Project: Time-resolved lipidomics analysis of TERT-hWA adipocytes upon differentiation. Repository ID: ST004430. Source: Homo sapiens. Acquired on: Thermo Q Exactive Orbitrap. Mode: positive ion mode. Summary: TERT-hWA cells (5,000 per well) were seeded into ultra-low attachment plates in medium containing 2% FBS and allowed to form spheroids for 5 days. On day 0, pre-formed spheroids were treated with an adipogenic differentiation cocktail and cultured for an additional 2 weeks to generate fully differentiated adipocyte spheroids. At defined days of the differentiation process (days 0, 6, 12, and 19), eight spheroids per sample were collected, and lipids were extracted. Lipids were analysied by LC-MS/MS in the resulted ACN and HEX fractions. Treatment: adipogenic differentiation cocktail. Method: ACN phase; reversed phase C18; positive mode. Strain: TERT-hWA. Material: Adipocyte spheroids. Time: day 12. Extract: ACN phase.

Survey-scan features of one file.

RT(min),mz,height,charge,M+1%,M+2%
1.22,338.269,1.4e5,-,-,-
1.22,280.838,1.3e5,-,-,-
1.22,303.232,1.2e5,-,-,-
1.22,356.280,1.2e5,-,-,-
1.22,340.794,1.0e5,-,-,-
1.22,338.797,9.2e4,-,-,-
1.22,314.233,9.1e4,-,-,-
1.22,334.295,8.9e4,-,-,-
1.22,342.228,7.3e4,-,-,-
1.22,340.249,7.1e4,-,-,-
1.22,454.714,5.1e4,-,-,-
1.22,364.234,4.2e4,-,-,-
1.22,308.222,3.9e4,-,-,-
1.22,408.781,3.7e4,-,-,-
1.22,326.269,3.5e4,-,-,-
1.22,366.301,3.2e4,-,-,-
1.22,376.270,3.0e4,-,-,-
1.22,271.227,3.0e4,-,-,-
1.27,475.293,1.2e5,-,-,-
1.27,282.835,9.3e4,-,-,-
1.27,352.285,8.3e4,-,-,-
1.27,270.243,7.7e4,-,-,-
1.27,329.209,5.9e4,-,-,-
1.27,254.248,5.6e4,-,-,-
1.27,257.212,5.3e4,-,-,-
1.27,283.227,5.1e4,-,-,-
1.27,295.227,4.0e4,-,-,-
1.27,317.317,4.0e4,-,-,-
1.27,370.296,3.6e4,-,-,-
1.27,292.226,3.5e4,-,-,-
1.27,262.253,3.2e4,-,-,-
1.27,466.741,2.4e4,-,-,-
1.27,604.791,2.4e4,-,-,-
1.31,285.185,9.4e4,-,-,-
1.31,294.241,9.3e4,-,-,-
1.31,257.100,7.5e4,-,-,-
1.31,330.264,6.9e4,-,-,-
1.31,348.826,6.5e4,-,-,-
1.31,609.381,6.5e4,-,-,-
1.31,328.248,6.3e4,-,-,-
1.31,271.170,5.1e4,-,-,-
1.31,406.784,4.2e4,-,-,-
1.31,315.301,2.6e4,-,-,-
1.31,374.291,2.2e4,-,-,-
1.36,253.180,1.6e5,-,-,-
1.36,565.354,8.8e4,-,-,-
1.36,325.200,8.3e4,-,-,-
1.36,370.259,8.2e4,-,-,-
1.36,368.280,6.7e4,-,-,-
1.36,328.285,5.4e4,-,-,-
1.36,358.296,4.0e4,-,-,-
1.36,336.852,2.6e4,-,-,-
1.36,422.770,2.6e4,-,-,-
1.36,374.254,2.3e4,-,-,-
1.36,404.839,2.1e4,-,-,-
1.40,543.342,9.2e4,2,66,-
1.40,343.132,8.1e4,-,-,-
1.40,323.221,7.5e4,-,-,-
1.40,356.243,6.8e4,-,-,-
1.40,280.249,5.7e4,-,-,-
1.40,307.226,3.6e4,-,-,-
1.40,345.240,3.5e4,-,-,-
1.44,337.236,8.9e4,-,-,-
1.44,293.210,7.4e4,-,-,-
1.44,316.285,7.4e4,-,-,-
1.44,376.306,7.3e4,-,-,-
1.44,370.202,4.6e4,-,-,-
1.44,253.163,4.5e4,-,-,-
1.44,332.259,4.1e4,-,-,-
1.44,346.296,3.3e4,-,-,-
1.44,420.812,2.4e4,-,-,-
1.49,278.894,6.4e4,-,-,-
1.49,287.201,5.9e4,-,-,-
1.49,266.212,3.8e4,-,-,-
1.49,334.275,2.8e4,-,-,-
1.49,424.767,2.6e4,-,-,-
1.49,476.770,2.1e4,-,-,-
1.49,338.849,2.1e4,-,-,-
1.49,309.242,2.0e4,-,-,-
1.49,323.191,1.7e4,-,-,-
1.54,360.181,1.4e5,-,-,-
1.54,365.136,1.2e5,-,-,-
1.54,277.180,1.1e5,-,-,-
1.54,350.269,6.5e4,-,-,-
1.54,364.285,4.8e4,-,-,-
1.54,350.822,4.2e4,-,-,-
1.54,291.195,4.0e4,-,-,-
1.54,271.115,3.5e4,-,-,-
1.54,404.820,3.3e4,-,-,-
1.54,278.212,2.9e4,-,-,-
1.54,468.260,2.8e4,-,-,-
1.54,352.234,2.2e4,-,-,-
1.54,390.322,2.0e4,-,-,-
1.54,342.829,2.0e4,-,-,-
1.58,307.188,1.2e5,-,-,-
1.58,384.275,1.1e5,-,-,-
1.58,339.217,1.1e5,-,-,-
1.58,382.259,9.9e4,-,-,-
1.58,342.301,7.2e4,-,-,-
1.58,271.191,4.7e4,-,-,-
1.58,255.178,2.0e4,-,-,-
1.58,404.265,1.7e4,-,-,-
1.58,308.207,1.6e4,-,-,-
1.62,265.217,8.1e4,-,-,-
1.62,378.322,6.6e4,-,-,-
1.62,310.274,5.3e4,-,-,-
1.62,360.238,1.8e4,-,-,-
1.62,376.234,1.5e4,-,-,-
1.67,369.348,1.2e5,-,-,-
1.67,425.135,9.3e4,-,-,-
1.67,251.201,8.5e4,-,-,-
1.67,415.106,8.2e4,-,-,-
1.67,477.097,7.6e4,-,-,-
1.67,499.079,5.6e4,-,-,-
1.67,380.223,5.4e4,-,-,-
1.67,398.174,4.1e4,-,-,-
1.67,289.178,3.6e4,-,-,-
1.67,277.163,2.6e4,-,-,-
1.67,473.066,2.6e4,-,-,-
1.67,317.210,1.8e4,-,-,-
1.71,372.275,1.0e5,-,-,-
1.71,288.254,8.5e4,-,-,-
1.71,493.123,5.5e4,-,-,-
1.71,412.306,5.2e4,-,-,-
1.71,483.094,4.7e4,-,-,-
1.71,310.237,4.0e4,-,-,-
1.71,403.300,3.6e4,-,-,-
1.71,290.233,2.5e4,-,-,-
1.71,252.181,2.3e4,-,-,-
1.71,396.312,2.0e4,-,-,-
1.76,664.464,1.4e5,-,-,-
1.76,269.248,1.1e5,-,-,-
1.76,314.306,9.5e4,-,-,-
1.76,343.259,6.8e4,-,-,-
1.76,286.274,5.3e4,-,-,-
1.76,370.332,2.4e4,-,-,-
1.80,507.370,1.1e5,2,63,-
1.80,289.216,5.7e4,-,-,-
1.80,616.464,5.3e4,-,-,-
1.80,414.868,4.6e4,-,-,-
1.80,368.316,4.3e4,-,-,-
1.80,298.274,3.6e4,-,-,-
1.80,319.285,3.3e4,-,-,-
1.85,488.326,9.6e4,-,-,-
1.85,324.254,7.7e4,-,-,-
1.85,572.438,5.6e4,-,-,-
1.85,394.296,2.5e4,-,-,-
1.85,280.891,2.0e4,-,-,-
1.85,339.253,2.0e4,-,-,-
1.85,285.131,1.9e4,-,-,-
1.85,291.232,1.9e4,-,-,-
1.89,306.852,1.3e5,-,-,-
1.89,262.888,9.8e4,-,-,-
1.89,265.144,6.9e4,-,-,-
1.89,294.866,6.8e4,-,-,-
1.89,528.412,6.5e4,-,-,-
1.89,352.249,6.4e4,-,-,-
1.89,430.841,5.9e4,-,-,-
1.89,364.811,5.5e4,-,-,-
1.89,310.202,5.2e4,-,-,-
1.89,362.853,4.9e4,-,-,-
1.89,366.264,4.8e4,-,-,-
1.89,399.179,3.7e4,-,-,-
1.89,382.838,3.0e4,-,-,-
1.89,349.236,2.5e4,-,-,-
1.89,420.825,2.2e4,-,-,-
1.89,338.233,2.2e4,-,-,-
1.89,488.799,2.2e4,-,-,-
1.89,620.776,2.1e4,-,-,-
1.89,430.854,2.1e4,-,-,-
1.94,484.385,7.3e4,-,-,-
1.94,318.301,6.8e4,-,-,-
1.94,702.501,5.0e4,-,-,-
1.94,276.217,4.7e4,-,-,-
1.94,346.881,4.5e4,-,-,-
1.94,273.221,2.5e4,-,-,-
1.94,392.266,2.3e4,-,-,-
1.94,273.862,2.0e4,-,-,-
1.94,302.269,1.6e4,-,-,-
1.98,444.333,1.5e5,-,-,-
1.98,318.243,1.1e5,-,-,-
1.98,320.259,1.1e5,-,-,-
1.98,440.359,8.2e4,-,-,-
1.98,658.475,6.7e4,-,-,-
1.98,294.879,3.5e4,-,-,-
1.98,374.327,3.4e4,-,-,-
1.98,322.273,3.0e4,-,-,-
1.98,356.316,2.5e4,-,-,-
1.98,426.802,2.2e4,-,-,-
2.02,614.448,1.2e5,-,-,-
2.02,400.307,1.1e5,-,-,-
2.02,266.139,1.9e4,-,-,-
2.07,275.237,1.2e5,-,-,-
2.07,398.291,1.1e5,-,-,-
2.07,338.306,9.4e4,-,-,-
2.07,396.333,8.0e4,-,-,-
2.07,372.311,5.1e4,-,-,-
2.07,386.327,2.5e4,-,-,-
2.07,580.918,2.3e4,-,-,-
2.07,360.238,2.0e4,-,-,-
2.07,554.786,1.7e4,-,-,-
2.11,468.309,1.2e5,1,26,-
2.11,352.306,1.2e5,-,-,-
2.11,429.122,4.8e4,-,-,-
2.11,507.139,4.6e4,-,-,-
2.11,335.279,3.0e4,-,-,-
2.11,280.248,1.9e4,-,-,-
2.11,406.245,1.6e4,-,-,-
2.11,294.192,1.5e4,-,-,-
2.16,291.253,1.5e5,1,20,-
2.16,722.506,1.4e5,-,-,-
2.16,305.269,1.2e5,-,-,-
2.16,439.151,7.3e4,-,-,-
2.16,309.284,4.9e4,-,-,-
2.16,491.113,4.8e4,-,-,-
2.16,536.391,4.7e4,2,54,-
2.16,513.095,4.1e4,-,-,-
2.16,340.285,3.6e4,-,-,-
2.16,394.239,3.5e4,-,-,-
2.16,497.110,3.0e4,-,-,-
2.16,558.905,2.6e4,-,-,-
2.16,370.332,2.2e4,-,-,-
2.16,412.190,1.8e4,-,-,-
2.20,401.233,1.4e5,-,-,-
2.20,390.286,1.2e5,-,-,-
2.20,383.222,1.1e5,-,-,-
2.20,418.259,1.0e5,-,-,-
2.20,367.210,7.6e4,-,-,-
2.20,298.274,4.0e4,-,-,-
2.20,514.878,3.0e4,-,-,-
2.20,492.866,2.3e4,-,-,-
2.20,283.190,2.2e4,-,-,-
2.20,326.254,1.9e4,-,-,-
2.20,462.148,1.8e4,-,-,-
2.25,329.211,1.0e5,-,-,-
2.25,362.254,7.2e4,-,-,-
2.25,253.216,5.2e4,-,-,-
2.25,466.375,5.1e4,-,-,-
2.25,536.166,3.6e4,-,-,-
2.25,602.429,3.2e4,-,-,-
2.25,323.221,2.9e4,-,-,-
2.25,388.343,2.1e4,-,-,-
2.25,346.296,2.0e4,-,-,-
2.29,258.280,1.1e5,-,-,-
2.29,422.348,1.1e5,-,-,-
2.29,261.243,9.5e4,-,-,-
2.29,348.238,6.8e4,-,-,-
2.29,516.307,6.6e4,-,-,-
2.29,278.269,5.7e4,-,-,-
2.29,470.351,4.7e4,2,50,-
2.29,580.417,3.9e4,-,-,-
2.29,340.249,3.4e4,-,-,-
2.29,366.807,2.3e4,-,-,-
2.29,296.863,2.1e4,-,-,-
2.29,307.304,2.1e4,-,-,-
2.33,376.285,1.1e5,-,-,-
2.33,529.383,7.4e4,-,-,-
2.33,542.427,4.7e4,-,-,-
2.33,313.216,4.6e4,-,-,-
2.33,448.338,4.3e4,-,-,-
2.33,558.403,4.0e4,-,-,-
2.33,432.799,3.5e4,-,-,-
2.33,481.357,2.0e4,-,-,-
2.38,378.322,1.4e5,-,-,-
2.38,507.370,9.7e4,-,-,-
2.38,808.543,7.9e4,-,-,-
2.38,350.291,7.2e4,-,-,-
2.38,362.866,4.7e4,-,-,-
2.38,368.810,2.6e4,-,-,-
2.38,300.822,2.3e4,-,-,-
2.38,283.890,1.9e4,-,-,-
2.38,260.150,1.9e4,-,-,-
2.42,288.922,1.3e5,-,-,-
2.42,485.357,1.2e5,-,-,-
2.42,764.516,1.2e5,-,-,-
2.42,318.264,5.1e4,-,-,-
2.42,498.401,4.9e4,-,-,-
2.42,544.341,4.6e4,-,-,-
2.42,514.377,4.2e4,-,-,-
2.42,394.296,4.2e4,-,-,-
2.42,258.243,4.1e4,-,-,-
2.42,372.348,2.2e4,-,-,-
2.47,463.343,1.5e5,-,-,-
2.47,530.406,8.2e4,-,-,-
2.47,720.490,8.0e4,-,-,-
2.47,429.319,6.8e4,-,-,-
2.47,454.375,4.5e4,-,-,-
2.47,492.365,4.3e4,-,-,-
2.47,334.295,3.4e4,-,-,-
2.47,276.181,1.7e4,-,-,-
2.51,418.295,8.1e4,-,-,-
2.51,480.354,7.3e4,-,-,-
2.51,584.438,6.2e4,-,-,-
2.51,310.851,3.7e4,-,-,-
2.51,790.589,3.4e4,-,-,-
2.51,376.234,2.0e4,-,-,-
2.56,419.317,1.5e5,-,-,-
2.56,356.389,7.3e4,-,-,-
2.56,309.204,5.6e4,-,-,-
2.56,412.306,4.3e4,-,-,-
2.56,336.291,4.0e4,-,-,-
2.56,410.348,3.6e4,-,-,-
2.56,436.798,2.6e4,-,-,-
2.56,293.248,1.8e4,-,-,-
2.56,256.191,1.7e4,-,-,-
2.60,353.267,1.5e5,-,-,-
2.60,540.412,8.4e4,-,-,-
2.60,397.294,7.7e4,-,-,-
2.60,376.343,6.9e4,-,-,-
2.60,368.280,5.3e4,-,-,-
2.60,340.249,5.3e4,-,-,-
2.60,520.341,5.1e4,-,-,-
2.60,348.311,2.9e4,-,-,-
2.60,291.232,2.7e4,-,-,-
2.60,350.306,2.2e4,-,-,-
2.60,271.227,2.2e4,-,-,-
2.60,311.147,1.9e4,-,-,-
2.64,385.179,7.6e4,-,-,-
2.64,366.322,4.1e4,-,-,-
2.64,478.293,3.4e4,-,-,-
2.69,284.870,1.2e5,-,-,-
2.69,496.385,1.2e5,-,-,-
2.69,380.280,8.9e4,-,-,-
2.69,375.251,5.4e4,-,-,-
2.69,504.306,3.4e4,-,-,-
2.69,453.167,3.2e4,-,-,-
2.69,747.566,2.1e4,-,-,-
2.73,331.224,1.4e5,-,-,-
2.73,354.301,1.4e5,-,-,-
2.73,326.269,1.2e5,-,-,-
2.73,352.248,4.6e4,-,-,-
2.73,285.243,2.8e4,-,-,-
2.73,514.815,2.7e4,-,-,-
2.73,306.192,2.3e4,-,-,-
2.73,276.262,2.2e4,-,-,-
2.73,766.780,2.1e4,-,-,-
2.78,311.295,2.6e4,-,-,-
2.78,292.212,2.4e4,-,-,-
2.78,295.152,1.8e4,-,-,-
2.82,452.359,1.3e5,-,-,-
2.82,515.385,6.0e4,-,-,-
2.82,299.258,5.6e4,-,-,-
2.82,378.839,4.0e4,-,-,-
2.82,516.389,3.8e4,-,-,-
2.82,399.251,2.1e4,-,-,-
2.86,344.316,4.1e4,-,-,-
2.86,472.364,3.4e4,-,-,-
2.86,283.191,2.2e4,-,-,-
2.86,356.316,2.2e4,-,-,-
2.86,344.280,2.0e4,-,-,-
2.86,296.207,1.9e4,-,-,-
2.86,443.832,1.8e4,-,-,-
2.86,287.201,1.7e4,-,-,-
2.91,298.347,4.4e4,-,-,-
2.91,500.787,2.3e4,-,-,-
2.91,387.155,2.1e4,-,-,-
2.91,360.209,2.1e4,-,-,-
2.95,343.227,1.0e5,-,-,-
2.95,378.301,5.2e4,-,-,-
2.95,746.563,4.7e4,-,-,-
2.95,385.154,4.0e4,-,-,-
2.95,418.353,3.8e4,-,-,-
2.95,380.199,3.7e4,-,-,-
2.95,436.364,3.5e4,-,-,-
2.95,428.338,3.0e4,-,-,-
2.95,252.050,2.5e4,-,-,-
2.95,321.241,2.4e4,-,-,-
2.95,504.785,2.1e4,-,-,-
2.95,308.207,1.9e4,-,-,-
2.95,510.816,1.9e4,-,-,-
3.00,702.537,6.7e4,-,-,-
3.00,498.827,4.0e4,-,-,-
3.00,422.348,3.9e4,-,-,-
3.00,566.814,3.3e4,-,-,-
3.00,582.802,2.0e4,-,-,-
3.00,267.121,2.0e4,-,-,-
3.04,374.839,4.7e4,-,-,-
3.04,659.514,3.9e4,-,-,-
3.04,375.845,2.3e4,-,-,-
3.09,399.359,1.2e5,-,-,-
3.09,446.827,3.3e4,-,-,-
3.09,648.424,2.9e4,-,-,-
3.09,287.155,2.5e4,-,-,-
3.09,644.833,2.4e4,-,-,-
3.13,304.895,1.3e5,-,-,-
3.13,392.337,5.8e4,-,-,-
3.13,615.488,5.4e4,-,-,-
3.13,428.374,4.3e4,-,-,-
3.13,400.168,2.6e4,-,-,-
3.13,550.844,2.5e4,-,-,-
3.13,260.150,1.7e4,-,-,-
3.18,502.317,1.5e5,-,-,-
3.18,401.233,5.2e4,-,-,-
3.18,366.264,2.5e4,-,-,-
3.18,335.256,2.4e4,-,-,-
3.18,431.918,2.4e4,-,-,-
3.18,536.803,2.2e4,-,-,-
3.18,392.266,2.0e4,-,-,-
3.22,376.191,1.3e5,-,-,-
3.22,571.462,7.8e4,-,-,-
